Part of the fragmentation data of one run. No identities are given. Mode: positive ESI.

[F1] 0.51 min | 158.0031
158.0029 3
130.0079 2
125.0027 100
111.9687 1
106.9923 92
98.0970 2
97.0081 58
78.9977 22

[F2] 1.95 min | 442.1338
425.1019 73
424.1249 29
407.1417 31
407.0919 100
406.1155 23
389.1319 36
389.0812 39
379.1011 47
371.1140 18
361.1274 27
361.0893 56
343.1185 21
343.0812 29
333.0970 28
315.0868 24
299.0923 18
297.1124 20
271.0977 18

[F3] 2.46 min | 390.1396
373.1077 32
355.1021 100
337.1286 41
337.0917 97
327.1073 64
319.1174 26
319.0815 34
309.0970 100
291.1227 26
291.0863 65
281.1004 26
263.0918 43
249.0756 25
247.0972 25
245.0807 44
235.0957 28
217.0861 28
201.0910 24

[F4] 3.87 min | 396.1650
396.1621 58
379.1396 99
378.1571 39
378.1189 30
361.1665 21
361.1290 100
361.0912 19
360.1488 26
343.1543 16
343.1183 41
333.1343 50
332.1494 17
332.1152 22
315.1232 51
297.1125 27
287.1283 24
269.1176 28
227.1076 17

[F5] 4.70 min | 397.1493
397.1458 71
380.1846 49
380.1343 78
379.1350 100
362.1656 70
362.1286 62
361.1656 52
361.1281 84
351.1439 54
333.1333 97
315.1230 79
287.1279 76
273.1121 63
269.1176 55
245.1167 61
241.1225 55
227.1070 53
219.1014 46

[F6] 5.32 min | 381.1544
381.1496 75
364.1406 48
363.1441 99
346.1344 52
345.1701 56
345.1334 83
335.1490 60
317.1384 100
299.1640 46
299.1279 63
289.1436 45
271.1330 72
257.1173 56
243.1381 49
229.1221 61
215.1066 47
119.0857 51
105.0702 71

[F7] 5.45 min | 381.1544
381.1497 73
364.1401 47
363.1821 47
363.1437 87
345.1705 50
345.1332 72
335.1495 59
317.1384 100
299.1278 72
289.1437 48
275.1279 42
271.1330 73
257.1173 55
243.1376 46
229.1223 51
215.1069 43
187.1118 43
171.1169 47

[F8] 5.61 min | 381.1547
381.1494 75
364.1418 54
363.1817 52
363.1442 94
345.1704 55
345.1335 73
335.1493 59
317.1751 52
317.1387 100
303.1233 45
299.1644 51
299.1283 73
289.1440 45
271.1332 61
257.1176 55
243.1380 53
229.1224 52
187.1118 44

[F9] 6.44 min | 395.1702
395.1681 53
378.1592 66
377.1576 100
360.1489 58
359.1849 38
359.1467 54
349.1656 46
331.1542 82
317.1390 44
313.1434 60
285.1487 50
271.1332 53
257.1535 38
243.1375 43
229.1224 42
171.1172 41
161.0962 39
157.1010 42

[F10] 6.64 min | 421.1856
421.1901 100
404.1735 33
403.1729 68
386.1667 37
385.1617 43
375.2273 36
357.2072 29
357.1696 54
339.1599 41
329.1748 29
311.1643 34
297.1483 31
279.1385 28
255.1384 35
157.1013 30
109.0654 28
107.0860 29
93.0703 28

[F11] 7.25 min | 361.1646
361.1636 100
343.1918 19
343.1541 48
325.1433 16
315.1956 12
315.1595 35
301.1437 17
297.1850 19
297.1490 28
283.1339 14
269.1540 18
255.1384 19
209.1332 13
183.1165 13
173.0963 14
171.1163 15
157.1011 13
145.1011 14

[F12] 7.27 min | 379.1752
379.1732 100
362.1677 55
361.2046 36
361.1650 86
344.1572 45
343.1914 40
343.1538 51
333.1704 53
316.1619 35
315.1597 72
301.1439 44
297.1490 43
273.1492 36
269.1533 36
255.1376 56
213.1276 35
119.0859 39
107.0858 33

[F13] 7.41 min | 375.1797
375.1785 100
357.2065 12
357.1700 19
339.1590 12
329.1750 16
311.1643 19
297.1484 8
293.1534 9
283.1694 11
269.1538 12
255.1381 9
251.1439 9
227.1423 8
171.1168 9
157.1010 11
135.0806 8
119.0860 9
109.0651 8

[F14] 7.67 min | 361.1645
361.1632 100
343.1911 25
343.1535 38
325.1805 17
325.1429 19
315.1961 16
315.1588 27
297.1850 18
297.1487 29
283.1325 17
269.1541 20
255.1373 20
223.1483 15
171.1166 15
157.1011 17
133.1010 15
107.0860 15
105.0704 15

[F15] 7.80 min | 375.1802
375.1792 100
357.2073 18
357.1695 40
339.1589 21
329.1748 27
315.1587 17
311.1648 29
297.1485 18
283.1697 18
269.1536 21
171.1170 15
157.1013 16
135.0807 15
133.1012 16
131.0857 15
119.0857 18
109.0652 15
107.0858 15

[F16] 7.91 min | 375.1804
375.1788 100
357.2074 18
357.1697 40
339.1585 19
329.1753 31
315.1592 16
311.2005 13
311.1643 27
297.1486 14
293.1532 13
283.1695 19
269.1537 18
157.1013 13
133.1013 16
131.0858 13
119.0858 14
109.0650 13
107.0858 14

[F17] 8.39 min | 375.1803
375.1790 100
357.2077 28
357.1693 38
339.1967 17
339.1591 19
329.1757 18
315.1599 16
311.2015 18
311.1649 23
297.1489 17
283.1696 19
269.1543 19
171.1176 15
157.1016 17
145.1011 15
133.1013 19
107.0859 15
81.0707 16

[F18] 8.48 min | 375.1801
375.1783 100
357.2060 24
357.1666 29
339.1931 14
339.1632 14
329.1754 19
311.2007 16
311.1640 19
297.1490 17
283.1692 15
269.1539 16
187.1118 13
183.1169 13
171.1168 15
157.1010 14
145.1012 13
119.0857 16
95.0496 13

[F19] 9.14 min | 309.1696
291.1945 18
291.1594 100
273.1860 16
263.1650 20
249.1124 13
245.1538 29
231.1378 18
225.0912 96
217.1224 17
207.1018 14
157.1018 14
147.1166 18
145.1012 15
133.1013 20
121.1016 17
119.0861 18
107.0859 15
95.0861 16

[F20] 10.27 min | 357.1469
357.1478 100
339.2328 6
339.1950 13
311.2007 9
297.1852 6
185.1327 7
171.1173 6
157.1012 7
145.1011 6
123.1170 6
123.0806 7
121.1015 13
119.0853 10
109.1015 7
109.0652 7
107.0860 7
95.0862 9
81.0706 8

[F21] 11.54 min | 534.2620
534.2623 100
519.2390 8
504.2486 1
491.2424 1
475.2476 1
462.2375 4
461.2336 59
447.2173 17
446.2108 2
434.2485 3
433.2390 24
418.2168 1

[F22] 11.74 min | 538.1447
418.9964 4
417.0357 8
361.0278 4
346.9741 6
344.9777 4
301.0597 37
300.0617 14
299.0617 100
297.0831 5
282.2789 5
281.0510 14
239.0950 5
227.0217 9
225.0428 38
223.0635 57
167.0555 19
149.0448 18
91.0579 15

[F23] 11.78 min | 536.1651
503.1068 3
415.0366 11
359.0284 9
344.9764 17
299.0617 100
285.0098 1
283.0304 8
281.0509 15
266.9991 1
239.0948 7
227.0217 1
225.0429 5
223.0636 5
221.0843 4
167.0554 27
149.0449 20
91.0579 14

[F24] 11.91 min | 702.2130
445.1205 8
429.0889 33
373.0821 11
371.1022 23
359.0287 63
355.0701 100
303.0204 11
299.0616 74
297.0822 8
285.0096 64
283.0305 9
281.0517 12
268.9787 12
225.0429 34
223.0635 38
167.0555 19
149.0445 14
91.0579 79

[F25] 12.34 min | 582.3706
539.3150 6
537.3132 100
502.3785 5
469.2354 3
467.2356 22
457.3498 10
407.4946 3
397.1540 20
327.0783 33
310.7898 2
257.0976 2
234.2124 2
233.1101 3
221.1176 3
107.0852 2
80.0977 2

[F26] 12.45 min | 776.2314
429.0892 17
373.0812 10
371.1013 23
359.0285 61
355.0701 100
341.0170 6
303.0204 11
299.0618 96
285.0097 64
283.0302 8
281.0509 14
268.9786 18
227.0224 8
225.0429 31
223.0637 31
167.0554 28
149.0450 19
91.0579 76

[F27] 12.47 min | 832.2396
429.0911 7
418.9954 10
415.0365 11
373.0814 12
359.0286 30
355.0699 100
344.9773 15
303.0209 8
299.0619 91
285.0093 43
283.0310 6
281.0510 14
239.0947 50
225.0430 26
221.0844 21
167.0555 41
149.0449 32
91.0579 65

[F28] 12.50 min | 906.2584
429.0880 59
418.9979 11
373.0807 14
359.0283 100
355.0704 94
299.0613 83
285.0092 40
283.0319 11
281.0510 16
268.9787 15
239.0949 63
227.0219 15
226.9529 15
225.0430 42
221.0841 31
167.0556 51
149.0450 38
91.0578 77

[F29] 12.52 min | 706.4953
663.4540 41
663.3461 3
607.3915 72
551.3292 64
546.1171 2
495.2661 100
439.8401 2
439.2032 63
383.1403 34
327.0764 14
148.8989 1
102.9629 1

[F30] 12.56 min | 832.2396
418.9966 10
415.0354 12
373.0811 14
359.0286 26
355.0701 100
344.9774 16
303.0209 7
299.0620 92
285.0098 45
283.0312 7
281.0510 12
268.9784 10
239.0949 60
225.0434 29
221.0842 22
167.0556 37
149.0450 22
91.0579 68

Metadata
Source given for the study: environmental samples
Acquired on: Q Exactive
Study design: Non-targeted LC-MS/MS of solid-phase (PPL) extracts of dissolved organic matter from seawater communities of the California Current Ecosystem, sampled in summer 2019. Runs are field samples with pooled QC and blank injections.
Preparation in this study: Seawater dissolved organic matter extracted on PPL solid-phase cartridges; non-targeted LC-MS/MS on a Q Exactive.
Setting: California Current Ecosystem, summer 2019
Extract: PPL solid-phase extraction
Material: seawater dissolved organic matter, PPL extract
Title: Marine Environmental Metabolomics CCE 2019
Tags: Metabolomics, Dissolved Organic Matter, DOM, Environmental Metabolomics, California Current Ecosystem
